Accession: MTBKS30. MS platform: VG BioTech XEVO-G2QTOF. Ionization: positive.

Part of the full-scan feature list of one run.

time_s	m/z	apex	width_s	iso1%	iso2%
782	138.480	1.5e2	6	-	-
782	234.948	1.4e2	9	-	-
783	98.512	3.4e2	8	-	-
783	200.991	1.9e2	11	-	-
783	153.958	1.4e2	10	-	-
783	181.983	1.3e2	3	-	-
783	155.989	1.3e2	3	-	-
784	131.536	1.4e2	6	-	-
784	200.968	1.3e2	11	-	-
784	115.964	2.1e2	9	-	-
784	287.888	1.7e2	13	-	-
785	97.967	2.7e2	6	-	-
785	142.964	1.9e2	7	-	-
785	140.999	1.6e2	8	-	-
785	147.969	1.4e2	11	-	-
785	158.985	1.3e2	6	-	-
787	154.966	4.5e2	11	-	-
787	139.985	2.1e2	6	-	-
787	127.964	1.5e2	8	-	-
788	219.928	1.4e2	10	-	-
789	180.993	1.6e2	8	-	-
789	195.987	1.6e2	13	-	-
790	141.985	2.7e2	3	-	-
790	195.997	2.2e2	20	-	-
791	102.012	2.2e2	8	-	-
791	200.971	1.3e2	4	-	-
791	139.960	4.0e2	15	-	-
791	182.954	1.6e2	6	-	-
791	190.961	1.2e2	6	-	-
792	97.970	3.1e2	9	-	-
792	131.965	1.9e2	7	-	-
792	114.971	1.9e2	13	-	-
792	143.037	1.7e2	5	-	-
792	112.517	1.3e2	8	-	-
792	234.947	1.2e2	7	-	-
792	188.961	1.2e2	5	-	-
793	180.989	2.7e2	7	-	-
793	176.972	2.1e2	4	-	-
793	111.987	1.8e2	7	-	-
793	112.955	1.4e2	19	-	-
793	98.510	2.0e2	4	-	-
795	208.946	1.3e2	16	-	-
796	186.980	3.6e2	5	-	-
796	112.020	2.3e2	6	-	-
796	193.922	1.8e2	17	-	-
796	172.950	1.6e2	5	-	-
796	210.927	1.3e2	7	-	-
796	219.933	1.2e2	4	-	-
796	96.961	3.4e2	20	-	-
797	184.963	1.7e2	14	-	-
797	202.961	1.7e2	3	-	-
797	178.992	1.5e2	3	-	-
798	199.989	3.4e2	9	-	-
798	128.975	1.3e2	9	-	-
798	156.965	4.3e2	16	-	-
798	258.887	3.8e2	23	-	-
798	185.986	2.2e2	2	-	-
798	303.883	1.4e2	25	-	-
798	141.981	1.4e2	6	-	-
800	202.950	3.3e2	5	-	-
800	130.009	2.1e2	11	-	-
800	145.926	2.1e2	12	-	-
800	131.969	1.6e2	9	-	-
800	161.966	1.6e2	4	-	-
800	199.980	2.6e2	4	-	-
800	111.984	2.1e2	7	-	-
800	183.984	1.7e2	8	-	-
800	219.923	1.3e2	3	-	-
801	114.968	1.5e2	12	-	-
801	304.886	1.5e2	9	-	-
803	287.885	1.2e2	10	-	-
803	186.986	3.5e2	5	-	-
803	276.897	1.8e2	8	-	-
804	263.868	1.4e2	5	-	-
805	159.972	2.5e2	13	-	-
805	180.988	1.8e2	5	-	-
805	141.984	1.2e2	3	-	-
805	136.948	1.2e2	7	-	-
805	187.962	1.5e2	6	-	-
805	183.962	1.3e2	9	-	-
806	110.020	3.6e2	4	-	-
806	96.962	2.7e2	3	-	-
807	169.969	1.7e2	5	-	-
807	199.992	1.7e2	5	-	-
807	163.965	1.3e2	8	-	-
808	107.950	3.6e2	6	-	-
808	303.886	1.4e2	9	-	-
808	131.973	2.1e2	9	-	-
808	156.961	1.8e2	8	-	-
808	131.930	1.2e2	6	-	-
809	145.959	1.4e2	7	-	-
809	256.899	1.2e2	5	-	-
809	163.962	1.2e2	4	-	-
811	187.958	2.1e2	7	-	-
811	263.859	1.5e2	5	-	-
811	139.985	1.5e2	3	-	-
812	236.946	1.3e2	8	-	-
812	156.971	1.4e2	7	-	-
813	161.969	2.1e2	13	-	-
813	114.971	1.4e2	20	-	-
813	190.959	1.2e2	2	-	-
814	276.897	1.5e2	6	-	-
814	183.993	1.4e2	3	-	-
815	187.965	2.4e2	2	-	-
815	275.893	1.9e2	7	-	-
815	263.868	1.6e2	3	-	-
815	185.986	1.4e2	3	-	-
815	160.971	1.4e2	2	-	-
816	199.990	1.6e2	3	-	-
817	202.948	1.8e2	3	-	-
817	241.883	2.5e2	10	-	-
817	131.971	1.3e2	4	-	-
818	182.961	2.7e2	5	-	-
818	287.892	1.4e2	5	-	-
818	126.971	1.2e2	3	-	-
820	140.999	1.4e2	6	-	-
820	116.947	1.3e2	11	-	-
820	235.870	1.6e2	6	-	-
821	157.976	1.4e2	7	-	-
821	154.966	3.4e2	3	-	-
821	186.985	2.0e2	3	-	-
821	149.933	2.0e2	3	-	-
821	110.020	1.7e2	3	-	-
822	145.930	3.2e2	14	-	-
822	164.947	2.7e2	7	-	-
822	161.967	2.4e2	11	-	-
822	186.979	2.2e2	7	-	-
823	199.987	1.7e2	3	-	-
823	137.965	1.6e2	6	-	-
823	258.886	2.7e2	7	-	-
823	140.993	1.3e2	10	-	-
824	169.972	1.7e2	4	-	-
824	89.941	1.6e2	2	-	-
824	263.864	1.4e2	3	-	-
824	130.009	1.4e2	7	-	-
825	117.935	3.5e2	12	-	-
825	182.963	3.1e2	6	-	-
825	145.955	2.1e2	6	-	-
825	169.980	1.2e2	3	-	-
825	126.970	1.2e2	10	-	-
826	187.955	2.0e2	5	-	-
826	136.945	1.2e2	4	-	-
826	183.988	2.1e2	4	-	-
828	172.977	1.9e2	6	-	-
828	187.966	1.3e2	5	-	-
828	100.931	1.9e2	10	-	-
828	235.865	1.8e2	4	-	-
828	246.867	1.5e2	4	-	-
828	140.995	1.5e2	3	-	-
828	131.973	1.3e2	6	-	-
829	161.970	3.9e2	5	-	-
829	235.873	1.8e2	3	-	-
829	184.962	1.6e2	3	-	-
829	164.944	2.3e2	4	-	-
829	107.948	2.2e2	3	-	-
829	154.970	1.3e2	3	-	-
830	130.006	1.6e2	8	-	-
830	180.990	1.8e2	1	-	-
830	106.993	1.2e2	10	-	-
830	99.970	1.3e2	3	-	-
831	111.969	1.4e2	10	-	-
831	164.948	3.8e2	9	-	-
832	100.934	1.6e2	4	-	-
832	161.966	1.7e2	3	-	-
832	183.983	1.3e2	2	-	-
832	164.946	2.6e2	3	-	-
832	145.953	2.2e2	8	-	-
833	193.927	1.4e2	2	-	-
833	246.867	1.6e2	11	-	-
833	128.972	1.4e2	3	-	-
833	171.989	1.3e2	8	-	-
833	149.935	1.2e2	5	-	-
833	130.008	1.2e2	11	-	-
833	161.973	2.0e2	2	-	-
833	246.862	1.7e2	3	-	-
833	163.963	1.2e2	5	-	-
834	140.994	2.1e2	5	-	-
834	186.984	1.6e2	4	-	-
834	182.960	4.3e2	2	-	-
834	74.952	1.4e2	5	-	-
834	275.884	1.3e2	2	-	-
837	149.931	1.9e2	4	-	-
837	153.130	1.4e2	3	-	-
837	116.948	2.0e2	8	-	-
838	140.993	2.1e2	4	-	-
838	186.980	1.7e2	2	-	-
839	157.999	1.6e2	4	-	-
839	139.988	1.3e2	4	-	-
839	97.965	2.9e2	2	-	-
839	96.960	2.1e2	2	-	-
839	154.990	1.4e2	3	-	-
839	263.864	1.4e2	6	-	-
840	156.968	1.4e2	4	-	-
840	136.950	3.7e2	2	-	-
840	184.983	2.8e2	5	-	-
840	140.995	2.1e2	3	-	-
840	184.959	1.2e2	3	-	-
841	182.963	2.4e2	6	-	-
841	182.957	1.4e2	4	-	-
841	148.976	1.3e2	2	-	-
